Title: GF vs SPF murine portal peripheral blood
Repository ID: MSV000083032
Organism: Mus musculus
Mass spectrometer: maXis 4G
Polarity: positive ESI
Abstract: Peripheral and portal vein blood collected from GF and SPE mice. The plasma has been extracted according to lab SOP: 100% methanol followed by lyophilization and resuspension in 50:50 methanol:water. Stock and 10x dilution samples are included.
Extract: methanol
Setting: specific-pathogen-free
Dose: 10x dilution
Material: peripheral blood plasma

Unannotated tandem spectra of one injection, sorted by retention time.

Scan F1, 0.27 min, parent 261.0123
idx          mass/charge  abundance
======================================
1            80.949       100
2            82.946       30
3            203.054      18

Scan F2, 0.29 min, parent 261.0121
idx          mass/charge  abundance
======================================
1            80.949       100
2            82.946       20
3            135.006      5
4            203.054      21

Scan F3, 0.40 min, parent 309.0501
idx          mass/charge  abundance
======================================
1            84.047       21
2            128.990      35
3            130.052      26
4            146.998      18
5            159.031      15
6            165.006      22
7            173.012      21
8            174.991      17
9            183.024      16
10           191.020      27
11           193.000      29
12           209.006      14
13           209.036      55
14           219.019      31
15           227.050      20
16           237.028      100
17           238.033      15
18           255.042      49

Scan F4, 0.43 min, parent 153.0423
idx          mass/charge  abundance
======================================
1            78.998       2
2            80.993       2
3            88.955       2
4            97.009       2
5            106.047      2
6            106.969      2
7            106.990      2
8            108.020      1
9            110.036      16
10           114.011      3
11           128.024      2
12           135.090      1
13           136.017      14
14           136.041      3
15           137.046      3
16           140.009      2
17           142.027      2
18           153.042      100

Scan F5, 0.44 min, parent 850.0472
idx          mass/charge  abundance
======================================
1            159.027      7
2            186.973      5
3            204.055      4
4            212.913      5
5            225.153      4
6            246.934      7
7            249.902      5
8            319.930      6
9            326.011      5
10           391.939      7
11           451.947      6
12           471.952      5
13           675.983      9
14           676.980      5
15           808.004      100
16           809.002      17
17           810.021      5
18           850.051      27

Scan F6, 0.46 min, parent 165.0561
idx          mass/charge  abundance
======================================
1            84.960       20
2            95.050       10
3            102.970      12
4            118.029      10
5            118.948      9
6            119.049      22
7            123.010      16
8            123.045      100
9            124.011      9
10           124.048      20
11           124.089      9
12           125.852      8
13           128.991      9
14           140.018      9
15           146.939      7
16           146.999      8
17           147.049      23
18           155.029      11

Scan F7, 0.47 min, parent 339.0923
idx          mass/charge  abundance
======================================
1            126.028      8
2            132.101      14
3            136.078      14
4            156.979      13
5            159.029      100
6            169.036      36
7            175.002      12
8            193.005      13
9            217.010      21
10           235.011      30
11           254.950      9
12           255.122      9
13           278.156      9
14           291.923      8
15           293.019      11
16           331.215      8
17           337.039      16
18           337.109      36

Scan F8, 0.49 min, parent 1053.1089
idx          mass/charge  abundance
======================================
1            132.081      5
2            159.033      4
3            247.938      5
4            565.972      5
5            677.974      5
6            789.993      12
7            922.008      100
8            923.014      29

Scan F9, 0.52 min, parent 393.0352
idx          mass/charge  abundance
======================================
1            116.966      13
2            133.111      9
3            137.049      13
4            138.974      23
5            150.027      10
6            156.980      81
7            158.992      9
8            174.994      45
9            193.004      35
10           193.986      12
11           194.013      17
12           194.999      12
13           232.974      30
14           275.008      87
15           290.985      11
16           292.023      11
17           293.019      100
18           332.054      11

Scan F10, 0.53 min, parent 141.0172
idx          mass/charge  abundance
======================================
1            79.018       16
2            81.072       14
3            97.969       100
4            98.983       12
5            106.943      10
6            113.965      34
7            115.018      15
8            123.079      14
9            129.028      42
10           138.016      17
11           138.114      5
12           141.019      84

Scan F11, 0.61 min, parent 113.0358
idx          mass/charge  abundance
======================================
1            100.947      12
2            113.035      100

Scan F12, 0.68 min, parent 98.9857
idx          mass/charge  abundance
======================================
1            79.021       9
2            80.946       5
3            80.995       14
4            87.008       10
5            98.985       100

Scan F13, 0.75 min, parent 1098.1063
idx          mass/charge  abundance
======================================
1            160.076      100
2            161.078      10
3            177.104      59
4            178.108      9

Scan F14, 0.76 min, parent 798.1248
idx          mass/charge  abundance
======================================
1            117.058      5
2            160.077      100
3            161.079      17
4            177.104      43
5            291.074      7
6            540.000      5
7            622.031      12

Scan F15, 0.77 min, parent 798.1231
idx          mass/charge  abundance
======================================
1            143.070      8
2            160.078      100
3            161.081      10
4            177.106      28
5            178.103      10
6            311.951      5
7            622.045      6

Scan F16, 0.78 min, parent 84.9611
idx          mass/charge  abundance
======================================
1            84.960       100
2            85.031       20

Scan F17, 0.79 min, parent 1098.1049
idx          mass/charge  abundance
======================================
1            160.077      100
2            161.080      14
3            177.104      39
4            178.107      6

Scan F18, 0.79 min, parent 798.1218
idx          mass/charge  abundance
======================================
1            115.061      6
2            160.077      100
3            161.080      4
4            177.104      72
5            178.104      6
6            203.051      6
7            331.955      5
8            338.983      5
9            351.980      5
10           402.045      5
11           408.734      5
12           456.768      5
13           473.775      5
14           532.037      5
15           533.461      5
16           600.962      7
17           622.036      22
18           629.939      5

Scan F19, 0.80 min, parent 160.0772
idx          mass/charge  abundance
======================================
1            84.966       2
2            88.934       1
3            97.970       13
4            113.965      13
5            115.053      3
6            115.964      2
7            117.058      5
8            128.950      4
9            131.977      3
10           132.083      9
11           133.065      3
12           141.960      15
13           142.960      3
14           143.076      2
15           145.054      1
16           146.961      2
17           150.958      2
18           160.078      100

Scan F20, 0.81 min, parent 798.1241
idx          mass/charge  abundance
======================================
1            160.076      100
2            161.080      10
3            177.104      46
4            412.818      5
5            622.040      16

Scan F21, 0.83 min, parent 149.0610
idx          mass/charge  abundance
======================================
1            84.961       100
2            86.965       5
3            127.980      5
4            130.968      7
5            132.962      4
6            149.064      13

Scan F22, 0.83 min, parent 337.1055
idx          mass/charge  abundance
======================================
1            113.039      8
2            154.984      11
3            158.996      3
4            170.913      9
5            177.994      8
6            185.873      9
7            191.822      12
8            191.929      8
9            207.019      6
10           220.869      8
11           228.991      10
12           262.044      10
13           298.199      7
14           300.923      10
15           337.104      100

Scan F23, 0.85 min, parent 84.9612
idx          mass/charge  abundance
======================================
1            84.080       11
2            84.961       100

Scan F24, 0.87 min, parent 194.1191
idx          mass/charge  abundance
======================================
1            84.961       100
2            86.975       13
3            98.955       9
4            116.967      12
5            120.041      14
6            121.148      9
7            123.955      10
8            136.061      27
9            148.976      39
10           162.917      14
11           165.009      10
12           166.115      10
13           166.986      27
14           170.063      14
15           174.993      34
16           183.962      12
17           185.058      14
18           194.119      59

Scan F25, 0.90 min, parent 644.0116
idx          mass/charge  abundance
======================================
1            115.023      9
2            137.049      9
3            266.930      15
4            313.860      9
5            319.830      6
6            347.004      10
7            391.809      8
8            463.412      11
9            492.933      7
10           551.485      6
11           552.651      5
12           566.132      11
13           569.995      7
14           587.480      7
15           599.003      5
16           605.018      6
17           624.662      8
18           644.012      100

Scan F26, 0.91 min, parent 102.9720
idx          mass/charge  abundance
======================================
1            84.961       100
2            88.026       27
3            102.971      9

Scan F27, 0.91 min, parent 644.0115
idx          mass/charge  abundance
======================================
1            137.047      11
2            160.078      4
3            192.892      4
4            228.983      4
5            238.088      3
6            240.843      3
7            307.914      7
8            334.986      3
9            396.939      5
10           446.839      3
11           451.713      5
12           462.437      5
13           490.995      5
14           505.963      3
15           506.147      4
16           534.351      5
17           565.498      3
18           644.013      100

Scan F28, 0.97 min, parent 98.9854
idx          mass/charge  abundance
======================================
1            79.520       8
2            80.975       10
3            93.269       3
4            98.985       100

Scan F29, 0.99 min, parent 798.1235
idx          mass/charge  abundance
======================================
1            159.067      5
2            160.077      100
3            161.082      16
4            177.104      60
5            622.032      13

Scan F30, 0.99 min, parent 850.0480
idx          mass/charge  abundance
======================================
1            143.983      6
2            218.948      6
3            227.911      5
4            229.917      4
5            245.011      4
6            247.919      6
7            248.917      5
8            277.929      4
9            283.909      7
10           337.946      6
11           348.851      6
12           410.863      4
13           503.947      5
14           537.943      4
15           675.972      16
16           807.998      100
17           808.992      18
18           850.051      16
